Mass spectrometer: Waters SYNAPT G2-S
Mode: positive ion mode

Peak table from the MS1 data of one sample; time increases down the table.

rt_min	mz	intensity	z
1.39	947.264	1.9e3	-
1.39	1022.282	1.4e3	-
1.51	1095.296	1.1e3	-
1.51	1096.297	1.2e3	-
1.52	948.264	1.6e3	-
1.52	1055.266	1.1e3	-
1.53	1022.281	1.4e3	-
1.53	1097.298	1.2e3	1
1.54	1056.272	1.4e3	1
1.54	131.013	1.5e3	-
1.55	949.263	1.5e3	-
1.55	612.169	1.6e3	-
1.56	874.247	1.6e3	-
1.60	909.235	1.1e3	-
1.61	983.253	1.1e3	-
1.62	834.220	2.4e3	-
1.70	1021.290	1.2e3	-
1.70	949.258	1.0e3	-
1.71	149.023	1.2e3	-
1.72	1056.271	1.2e3	-
1.72	1097.298	1.0e3	-
1.73	1023.280	1.4e3	-
1.73	799.229	1.0e3	-
1.79	948.269	1.3e3	-
1.79	1055.281	9.5e2	-
1.80	875.246	1.3e3	-
1.81	1130.290	1.1e3	1
1.85	1021.281	1.4e3	-
1.85	1098.297	9.6e2	-
1.85	305.297	1.2e3	1
1.86	980.255	1.8e3	-
1.86	982.261	1.6e3	-
1.86	909.237	1.0e3	1
1.87	1095.299	1.1e3	-
1.87	1128.290	1.1e3	-
1.88	1129.290	1.3e3	-
1.89	458.462	1.8e3	-
1.89	949.264	1.5e3	-
1.89	983.253	9.1e2	-
1.90	486.492	1.3e3	-
1.90	1095.300	9.6e2	1
1.93	873.252	9.8e2	-
1.98	687.181	1.0e3	-
2.00	294.247	3.1e3	1
2.02	186.218	1.3e3	1
2.02	536.563	9.9e2	1
2.02	1022.288	9.5e2	-
2.03	494.554	9.3e2	-
2.03	873.245	1.6e3	-
2.04	874.246	1.3e3	1
2.06	1022.280	1.2e3	-
2.06	253.027	9.4e2	-
2.06	799.230	9.0e2	-
2.07	494.556	9.3e2	1
2.08	284.325	1.1e3	-
2.10	415.201	1.2e3	1
2.10	214.248	1.0e3	-
2.13	473.254	2.3e3	1
2.13	160.046	1.6e3	-
2.22	873.247	1.8e3	-
2.22	687.185	1.3e3	1
2.22	834.226	1.4e3	-
2.22	949.259	1.0e3	-
2.23	411.295	1.2e3	1
2.23	875.245	1.1e3	-
2.25	947.268	1.1e3	-
2.25	761.201	1.5e3	-
2.25	835.221	1.1e3	-
2.25	874.247	1.5e3	-
2.26	799.228	1.1e3	1
2.31	180.122	2.9e3	-
2.31	832.221	2.8e3	-
2.31	135.066	2.2e3	-
2.32	167.091	1.2e3	-
2.33	303.203	3.1e3	1
2.41	761.201	1.4e3	-
2.41	1021.281	1.1e3	1
2.42	949.264	1.1e3	-
2.43	761.208	9.7e2	-
2.44	230.243	1.0e3	-
2.47	957.249	2.2e3	1
2.47	885.229	1.8e3	1
2.47	1031.265	1.7e3	1
2.47	958.247	1.7e3	1
2.47	883.232	2.1e3	-
2.47	495.218	1.2e3	-
2.48	809.213	1.1e3	1
2.48	884.230	1.5e3	-
2.51	686.190	9.7e2	-
2.52	98.974	1.0e3	-
2.54	160.046	1.5e3	-
2.56	131.013	1.7e3	-
2.56	135.008	2.1e3	-
2.56	346.172	9.7e2	-
2.56	191.069	9.6e2	-
2.56	685.191	1.2e3	-
2.58	1023.275	8.9e2	-
2.59	116.998	1.4e3	-
2.59	78.984	1.3e3	-
2.66	1055.271	1.4e3	-
2.67	873.246	1.1e3	-
2.68	1021.279	1.4e3	-
2.70	948.268	1.1e3	-
2.70	1024.279	9.3e2	-
2.70	1096.297	1.4e3	-
2.72	1097.297	1.5e3	-
2.72	983.254	1.1e3	-
2.73	1023.286	1.0e3	-
2.73	1054.271	1.8e3	-
2.73	1023.279	1.6e3	-
2.73	1057.270	1.2e3	1
2.73	1096.299	1.7e3	-
2.73	1098.298	1.1e3	1
2.74	1055.274	1.9e3	-
2.75	1095.298	1.5e3	-
2.75	1130.288	1.4e3	-
2.78	1129.289	1.8e3	-
2.78	1169.313	1.3e3	-
2.79	1131.295	1.0e3	-
2.82	1098.298	9.0e2	-
2.83	514.525	1.3e3	-
2.83	949.266	1.0e3	-
2.86	1170.316	1.2e3	-
2.87	1171.314	1.4e3	-
2.88	1131.287	1.0e3	1
2.88	1021.284	1.3e3	-
2.89	1172.313	9.6e2	-
2.89	1130.288	1.5e3	-
2.89	1170.310	1.2e3	-
2.89	949.258	1.2e3	-
2.90	1128.289	1.5e3	-
2.90	305.296	1.4e3	-
2.90	761.205	1.0e3	1
2.91	1130.289	1.1e3	-
2.97	131.013	1.2e3	1
3.00	833.220	2.2e3	-
3.01	909.234	1.1e3	-
3.02	833.232	1.0e3	-
3.04	284.325	9.9e2	1
3.06	1097.306	9.0e2	-
3.06	948.263	1.5e3	-
3.06	160.045	1.4e3	1
3.11	149.023	1.3e3	-
3.18	947.263	2.2e3	-
3.18	1170.316	9.3e2	-
3.18	983.254	9.1e2	-
3.21	160.044	1.2e3	-
3.22	875.251	1.0e3	-
3.22	799.228	1.0e3	-
3.22	1130.289	1.1e3	-
3.23	800.231	9.1e2	-
3.25	1097.298	1.1e3	-
3.25	333.327	6.9e3	-
3.35	760.202	2.8e3	-
3.38	834.220	2.0e3	-
3.38	361.358	1.8e3	-
3.39	948.264	1.6e3	-
3.39	874.247	1.4e3	-
3.39	160.046	1.5e3	-
3.39	835.223	1.0e3	-
3.40	908.237	1.9e3	1
3.40	261.055	9.5e2	-
3.42	360.354	6.2e3	-
3.42	486.492	1.1e3	-
3.42	980.257	1.6e3	-
3.47	873.247	1.9e3	-
3.47	1021.280	1.6e3	-
3.47	78.983	1.0e3	-
3.48	950.261	9.4e2	-
3.48	1022.281	1.5e3	1
3.48	1095.299	1.2e3	-
3.49	949.262	1.5e3	1
3.49	1171.312	9.5e2	-
3.49	947.264	1.9e3	-
3.55	1096.298	1.4e3	-
3.56	499.141	9.1e2	-
3.57	875.245	1.5e3	-
3.57	610.170	3.9e3	1
3.57	251.029	6.3e3	1
3.57	537.153	1.0e3	-
3.58	684.187	5.4e3	1
3.65	458.462	1.6e3	-
3.65	1129.298	1.0e3	-
3.65	1131.287	9.8e2	-
3.65	1055.277	1.5e3	-
3.65	116.998	1.3e3	-
3.65	983.250	1.1e3	-
3.70	834.219	2.9e3	-
3.71	758.203	5.3e3	-
3.71	981.255	2.1e3	-
3.71	833.221	3.0e3	-
3.72	906.238	3.0e3	-
3.72	687.185	1.3e3	-
3.74	1055.272	1.9e3	-
3.74	1130.289	1.3e3	-
3.75	761.202	1.7e3	-
3.75	907.239	2.5e3	1
3.75	982.254	2.0e3	-
3.75	835.219	1.4e3	-
3.76	759.204	4.0e3	-
3.76	980.255	2.2e3	-
3.82	1054.272	2.0e3	-
3.82	983.253	1.5e3	-
3.90	116.998	1.2e3	-
3.90	284.325	9.4e2	-
3.90	760.203	3.2e3	-
3.91	832.220	3.9e3	-
3.92	1128.289	1.2e3	-
3.92	762.200	9.5e2	-
3.94	686.186	3.0e3	-
3.95	1056.271	1.8e3	1
3.95	909.238	1.2e3	1
3.95	1129.289	1.4e3	-
3.99	833.221	2.8e3	-
3.99	1130.289	1.5e3	-
4.12	304.293	4.4e3	-
4.13	1055.272	1.5e3	-
4.13	214.248	9.3e2	-
4.16	237.054	9.1e2	-
4.16	160.046	1.5e3	-
4.18	1097.297	9.7e2	-
4.18	1022.286	1.1e3	-
4.25	131.013	1.5e3	-
4.26	982.254	1.7e3	-
4.29	687.185	1.2e3	-
4.32	835.219	1.3e3	-
4.32	1096.305	9.4e2	-
4.33	1128.289	9.7e2	-
4.34	1056.272	1.7e3	-
4.34	116.998	1.2e3	-
4.35	514.523	1.9e3	-
4.35	906.244	1.6e3	-
4.38	981.256	1.8e3	-
4.39	1055.282	9.1e2	-
4.40	948.268	1.6e3	-
4.40	1096.299	1.1e3	-
4.41	1170.314	9.2e2	-
4.41	1023.280	1.6e3	1
4.41	950.262	9.3e2	-
4.43	948.264	1.7e3	-
4.44	949.262	1.6e3	-
4.50	358.114	1.4e3	1
4.52	834.227	1.3e3	-
4.52	1129.290	1.2e3	-
4.54	160.046	1.6e3	-
4.55	486.492	1.2e3	-
4.56	980.255	2.0e3	-
4.56	947.263	1.9e3	-
4.57	1054.272	1.5e3	-
4.58	799.229	1.1e3	-
4.58	1171.311	9.2e2	-
4.60	1097.297	1.3e3	-
4.61	909.235	1.1e3	-
4.61	536.153	1.6e3	-
4.62	835.219	1.3e3	-
4.64	875.246	1.5e3	1
4.64	1130.289	9.3e2	-
4.65	1022.280	1.4e3	-
4.65	537.154	9.0e2	-
4.68	78.983	1.0e3	-
4.68	1024.286	9.1e2	-
4.68	909.237	9.3e2	-
4.68	980.265	1.0e3	-
4.77	906.238	2.2e3	-
4.78	875.241	1.2e3	-
4.80	761.202	1.4e3	-
4.80	1054.272	1.3e3	-
4.80	486.493	1.1e3	-
4.80	799.230	9.0e2	-
4.81	833.222	2.5e3	-
4.82	116.998	1.2e3	-
4.85	947.265	1.7e3	-
4.85	981.257	1.7e3	-
4.85	1056.273	1.2e3	-
4.87	873.246	1.9e3	-
4.88	832.221	2.9e3	-
4.88	982.260	1.2e3	1
4.88	1129.290	1.0e3	-
4.88	284.325	9.5e2	-
4.88	1128.290	8.9e2	-
4.91	948.265	1.8e3	-
4.91	611.171	2.0e3	-
4.91	1054.273	1.2e3	-
4.98	908.237	1.6e3	1
4.98	1021.280	1.5e3	-
4.98	237.054	9.4e2	-
4.99	1056.273	1.3e3	1
4.99	515.526	9.0e2	-
5.01	687.185	1.0e3	-
5.03	947.264	1.7e3	-
5.03	1097.296	1.1e3	-
5.04	981.264	1.2e3	-
5.05	612.169	1.3e3	-
5.09	874.247	1.8e3	-
5.11	1054.274	1.4e3	1
5.11	1095.298	1.0e3	-
5.11	906.238	1.9e3	-
5.11	980.262	1.1e3	-
5.11	799.231	1.0e3	-
5.15	1023.285	1.1e3	-
5.15	950.263	1.1e3	-
5.20	1024.279	9.0e2	-
5.22	237.054	1.0e3	-
5.26	235.056	2.3e4	-
5.26	980.263	1.0e3	-
5.27	1023.279	1.3e3	-
5.28	949.263	1.5e3	-
5.31	249.071	3.9e3	-
5.32	1097.297	1.1e3	-
5.33	236.058	2.6e3	1
5.33	948.271	1.3e3	-
5.33	875.240	1.2e3	-
5.36	687.186	1.0e3	-
5.43	875.245	1.3e3	-
5.44	947.264	1.6e3	-
5.44	1023.289	9.7e2	-
5.44	874.247	1.4e3	-
5.49	1021.280	1.5e3	-
5.50	833.222	2.0e3	-
5.50	1097.297	1.1e3	-
5.51	948.273	9.2e2	-
5.56	948.269	1.5e3	-
5.56	834.222	1.4e3	-
5.57	761.203	1.3e3	-
5.60	799.229	1.1e3	-
5.66	908.243	1.2e3	-
5.66	160.046	1.9e3	1
5.66	908.236	1.5e3	-
5.66	78.983	1.1e3	-
5.70	1096.297	1.0e3	-
5.71	1022.281	1.3e3	-
5.71	760.205	2.0e3	-
5.72	116.998	1.2e3	-
5.77	1056.276	1.1e3	-
5.78	1022.282	1.3e3	-
5.78	980.255	1.6e3	-
5.78	761.202	1.1e3	-
5.79	907.239	1.5e3	-
5.82	908.239	1.1e3	-
5.83	833.222	1.8e3	-
5.83	131.013	1.7e3	-
5.90	486.492	1.1e3	-
5.90	1056.270	9.3e2	-
5.90	873.247	1.5e3	1
5.90	1054.272	9.3e2	-
5.93	834.220	1.4e3	-
5.94	981.256	1.1e3	-
5.94	1021.286	1.1e3	-
5.98	875.245	1.0e3	-
6.01	1055.273	1.1e3	-
6.02	603.309	2.8e3	1
6.05	834.220	1.4e3	-
6.06	833.227	1.4e3	-
6.11	686.186	1.6e3	-
6.11	577.294	1.8e3	-
6.12	1023.280	9.9e2	1
6.17	236.058	1.8e3	-
6.18	906.238	1.6e3	-
6.19	980.256	9.8e2	-
6.21	947.263	1.2e3	-
6.21	760.202	1.9e3	-
6.24	458.462	1.1e3	-
6.24	116.998	1.3e3	-
6.25	684.187	3.0e3	-
6.25	908.238	1.1e3	-
6.28	1022.281	1.0e3	-
6.36	131.014	1.3e3	-
6.36	949.267	9.2e2	-
6.39	906.238	1.4e3	-
6.40	873.252	9.8e2	-
6.41	686.186	1.4e3	1
6.55	517.200	1.3e3	-
6.57	533.173	1.6e3	1
6.57	501.226	1.0e3	-
6.58	341.086	3.2e3	1
6.58	495.218	1.7e4	1
6.59	832.221	1.8e3	-
6.62	610.170	1.3e3	-
6.64	906.247	8.9e2	-
6.65	686.186	1.3e3	1
6.65	221.084	1.1e3	-
6.68	833.221	1.7e3	-
6.68	908.238	1.1e3	-
6.68	874.248	8.9e2	-
6.69	251.030	1.1e3	-
6.73	760.202	1.7e3	-
6.76	947.264	1.1e3	-
6.79	980.255	1.0e3	-
6.79	834.222	1.0e3	-
6.85	907.243	9.5e2	1
6.87	514.522	1.3e3	-
6.89	234.100	2.4e3	-
6.89	197.078	1.2e3	1
6.91	685.188	1.6e3	-
6.91	233.098	2.0e4	-
6.91	220.084	5.7e3	-
6.91	232.097	1.8e3	-
6.92	908.238	1.2e3	-
6.93	906.238	1.3e3	-
6.95	395.129	2.2e3	1
